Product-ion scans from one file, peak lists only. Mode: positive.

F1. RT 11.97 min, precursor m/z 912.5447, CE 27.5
ProductMz	Abundance [%]
541.424	37
341.305	100
284.022	40
283.018	79
184.073	80
159.117	37
117.070	58
81.070	37

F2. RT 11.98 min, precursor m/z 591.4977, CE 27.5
ProductMz	Abundance [%]
184.073	100
125.000	5
86.096	13
60.081	2

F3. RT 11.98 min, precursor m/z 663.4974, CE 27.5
ProductMz	Abundance [%]
479.371	3
186.078	10
185.077	22
184.073	100
125.000	6
87.100	2
86.096	12
60.081	4

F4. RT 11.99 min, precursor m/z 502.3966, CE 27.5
ProductMz	Abundance [%]
502.398	72
184.073	100
162.099	40
161.096	67
133.101	69
118.073	37
117.070	94
91.054	98

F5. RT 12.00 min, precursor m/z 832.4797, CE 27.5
ProductMz	Abundance [%]
186.078	7
185.077	22
184.073	100
125.000	8
121.065	4
87.100	3
86.096	18
60.081	4

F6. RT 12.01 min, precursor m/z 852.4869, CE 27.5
ProductMz	Abundance [%]
479.372	4
341.304	5
185.077	3
184.073	100
125.000	5
95.085	3
95.049	2
86.096	13
81.070	4
79.054	3
71.085	2
68.994	2
67.054	2
60.081	3

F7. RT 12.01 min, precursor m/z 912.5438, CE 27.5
ProductMz	Abundance [%]
341.304	80
285.022	36
283.019	72
184.073	100
159.116	33
117.070	42
95.086	36
69.054	37

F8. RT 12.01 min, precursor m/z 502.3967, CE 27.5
ProductMz	Abundance [%]
502.395	77
184.073	70
162.100	34
161.096	66
117.070	100
95.085	33
91.054	83
71.086	29
57.070	29

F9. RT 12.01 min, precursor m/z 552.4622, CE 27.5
ProductMz	Abundance [%]
185.077	2
184.073	100
125.000	5
86.096	14
60.081	3

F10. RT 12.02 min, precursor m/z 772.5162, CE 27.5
ProductMz	Abundance [%]
341.304	4
196.006	4
195.003	40
185.076	2
184.073	100
125.000	7
121.065	5
104.107	2
95.085	4
86.096	16
83.085	2
81.070	3
79.054	2
71.085	3
67.054	3
60.081	3
57.070	3

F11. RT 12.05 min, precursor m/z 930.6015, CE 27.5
ProductMz	Abundance [%]
653.542	100
98.343	87

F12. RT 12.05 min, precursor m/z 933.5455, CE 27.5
ProductMz	Abundance [%]
283.019	100

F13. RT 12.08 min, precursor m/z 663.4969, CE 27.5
ProductMz	Abundance [%]
186.078	9
185.077	21
184.073	100
125.000	5
86.096	13
60.081	3

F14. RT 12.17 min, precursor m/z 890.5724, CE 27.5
ProductMz	Abundance [%]
630.539	53
629.542	28
343.311	72
342.308	100
341.305	79
184.073	50
119.085	29
109.101	33
105.070	36
96.089	30
95.085	59
93.070	35
91.054	46
81.070	69
79.054	28
71.086	42
67.054	43

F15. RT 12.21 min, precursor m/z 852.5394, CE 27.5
ProductMz	Abundance [%]
479.371	5
341.304	5
185.076	3
184.073	100
146.981	4
125.000	6
95.085	3
95.049	3
86.096	17
81.070	4
79.054	4
71.085	3
60.081	3

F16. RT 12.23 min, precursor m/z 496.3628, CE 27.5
ProductMz	Abundance [%]
257.211	16
185.077	3
184.073	100
169.101	3
125.000	5
109.101	2
104.107	2
95.085	3
89.060	2
86.096	14
81.070	2
60.081	4
57.070	2

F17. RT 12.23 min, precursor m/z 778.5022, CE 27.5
ProductMz	Abundance [%]
184.073	100
125.000	6
86.096	15
60.081	3

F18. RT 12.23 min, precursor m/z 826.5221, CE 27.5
ProductMz	Abundance [%]
185.077	3
184.073	100
125.000	6
86.096	15
60.081	3

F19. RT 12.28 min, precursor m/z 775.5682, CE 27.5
ProductMz	Abundance [%]
185.077	11
184.073	100
146.982	3
125.000	7
86.096	17
60.081	4

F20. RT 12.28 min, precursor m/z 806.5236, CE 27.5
ProductMz	Abundance [%]
186.078	4
185.077	11
184.073	100
125.000	7
86.096	16
60.081	3

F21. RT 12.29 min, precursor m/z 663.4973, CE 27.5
ProductMz	Abundance [%]
551.325	2
495.265	4
439.201	3
383.140	2
186.078	10
185.077	21
184.073	100
125.000	6
87.100	2
86.096	12
60.081	2
57.070	2

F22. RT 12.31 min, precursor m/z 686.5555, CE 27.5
ProductMz	Abundance [%]
250.253	7
185.077	4
184.073	100
125.000	6
86.096	14
60.081	3

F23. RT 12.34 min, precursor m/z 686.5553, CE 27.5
ProductMz	Abundance [%]
250.253	10
185.077	4
184.073	100
125.000	6
86.096	14
60.081	3

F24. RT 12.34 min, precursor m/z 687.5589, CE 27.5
ProductMz	Abundance [%]
547.471	6
251.256	9
250.253	12
207.998	2
185.077	15
184.073	100
125.000	6
95.085	3
87.100	2
86.096	14
81.070	3
67.054	2
60.081	3
57.070	2

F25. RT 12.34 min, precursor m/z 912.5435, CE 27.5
ProductMz	Abundance [%]
541.426	45
341.305	100
283.017	52
184.073	47
183.117	38
159.117	44
117.070	56
81.070	30

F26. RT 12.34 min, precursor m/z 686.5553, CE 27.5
ProductMz	Abundance [%]
250.253	7
185.077	4
184.073	100
125.000	5
86.096	13
60.081	3

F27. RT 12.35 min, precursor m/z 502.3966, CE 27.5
ProductMz	Abundance [%]
502.396	77
184.073	98
162.099	42
161.096	78
117.070	100
91.054	69

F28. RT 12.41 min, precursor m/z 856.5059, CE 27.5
ProductMz	Abundance [%]
185.077	2
184.073	100
125.000	7
86.096	18
60.081	3

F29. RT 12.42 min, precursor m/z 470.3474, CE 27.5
ProductMz	Abundance [%]
257.211	100
109.101	15

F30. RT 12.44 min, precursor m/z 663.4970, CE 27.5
ProductMz	Abundance [%]
551.329	4
495.265	6
439.201	4
383.139	3
186.078	10
185.077	21
184.073	100
125.000	5
86.096	12
60.081	3

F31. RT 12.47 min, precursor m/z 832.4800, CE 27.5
ProductMz	Abundance [%]
186.078	8
185.077	20
184.073	100
125.000	9
121.065	4
87.100	4
86.096	18
60.081	4

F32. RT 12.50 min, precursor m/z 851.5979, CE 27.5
ProductMz	Abundance [%]
185.077	10
184.073	100
125.000	6
86.096	19
60.081	4

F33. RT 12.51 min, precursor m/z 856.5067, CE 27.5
ProductMz	Abundance [%]
185.077	2
184.073	100
125.000	6
86.096	14
60.081	3

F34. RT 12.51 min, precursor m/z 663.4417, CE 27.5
ProductMz	Abundance [%]
479.372	12
341.305	3
185.077	16
184.073	100
139.075	3
125.000	6
95.085	2
95.049	4
93.070	3
87.100	2
86.096	12
60.081	3

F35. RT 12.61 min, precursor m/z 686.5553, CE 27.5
ProductMz	Abundance [%]
250.253	7
185.077	3
184.073	100
125.000	5
86.096	14
60.081	3

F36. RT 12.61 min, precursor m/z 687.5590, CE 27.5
ProductMz	Abundance [%]
547.472	4
251.256	6
250.253	10
185.077	15
184.073	100
125.000	6
95.085	2
87.099	2
86.096	14
81.070	2
60.081	3

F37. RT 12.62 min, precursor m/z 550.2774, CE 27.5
ProductMz	Abundance [%]
409.294	4
185.077	2
184.073	100
125.000	5
86.096	12
60.081	3

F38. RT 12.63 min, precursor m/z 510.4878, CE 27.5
ProductMz	Abundance [%]
264.268	19
236.237	4
185.077	3
184.073	100
125.000	5
86.096	12
60.081	3

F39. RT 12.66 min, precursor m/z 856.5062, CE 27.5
ProductMz	Abundance [%]
185.077	3
184.073	100
125.000	7
86.096	17
60.081	3

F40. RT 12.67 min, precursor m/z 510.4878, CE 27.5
ProductMz	Abundance [%]
264.268	23
252.268	2
236.237	7
184.073	100
125.000	4
86.096	13
60.081	2

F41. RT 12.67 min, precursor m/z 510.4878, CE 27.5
ProductMz	Abundance [%]
264.268	19
236.237	6
184.073	100
125.000	5
86.096	12
60.081	3

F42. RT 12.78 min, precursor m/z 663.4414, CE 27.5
ProductMz	Abundance [%]
479.372	11
185.077	17
184.073	100
139.075	2
125.000	5
95.049	3
86.096	12
60.081	3

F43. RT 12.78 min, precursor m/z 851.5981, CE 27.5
ProductMz	Abundance [%]
185.077	10
184.073	100
124.999	6
86.096	16

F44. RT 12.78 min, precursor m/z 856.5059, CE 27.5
ProductMz	Abundance [%]
185.076	3
184.073	100
125.000	6
86.096	16
60.081	3

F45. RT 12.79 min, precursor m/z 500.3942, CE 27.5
ProductMz	Abundance [%]
68.895	100

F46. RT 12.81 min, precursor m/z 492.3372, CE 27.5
ProductMz	Abundance [%]
492.337	23
282.279	10
265.273	3
264.268	100
254.247	3
252.268	9
236.237	30
224.237	3
95.085	2
82.065	5
81.070	2
67.054	2

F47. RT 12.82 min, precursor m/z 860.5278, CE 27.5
ProductMz	Abundance [%]
519.401	38
479.371	38
341.304	40
207.997	78
184.073	100
170.117	35
120.966	37
117.070	36
95.085	35
91.054	46
81.070	31

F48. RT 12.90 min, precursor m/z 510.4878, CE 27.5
ProductMz	Abundance [%]
264.268	21
252.268	2
236.237	6
184.073	100
125.000	5
86.096	11

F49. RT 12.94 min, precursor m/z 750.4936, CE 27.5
ProductMz	Abundance [%]
236.029	2
185.077	3
184.073	100
125.000	5
116.070	3
88.039	2
86.096	12
60.081	3

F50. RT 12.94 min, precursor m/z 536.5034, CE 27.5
ProductMz	Abundance [%]
518.490	2
299.062	6
280.263	7
263.256	5
262.253	83
250.253	6
185.077	3
184.073	100
125.000	5
116.070	2
109.101	2
95.085	3
86.096	13
82.065	2
81.070	3
67.054	2
60.081	2

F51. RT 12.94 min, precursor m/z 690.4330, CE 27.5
ProductMz	Abundance [%]
505.389	3
186.078	2
185.077	14
184.073	100
125.000	5
116.070	2
86.096	11
60.081	3
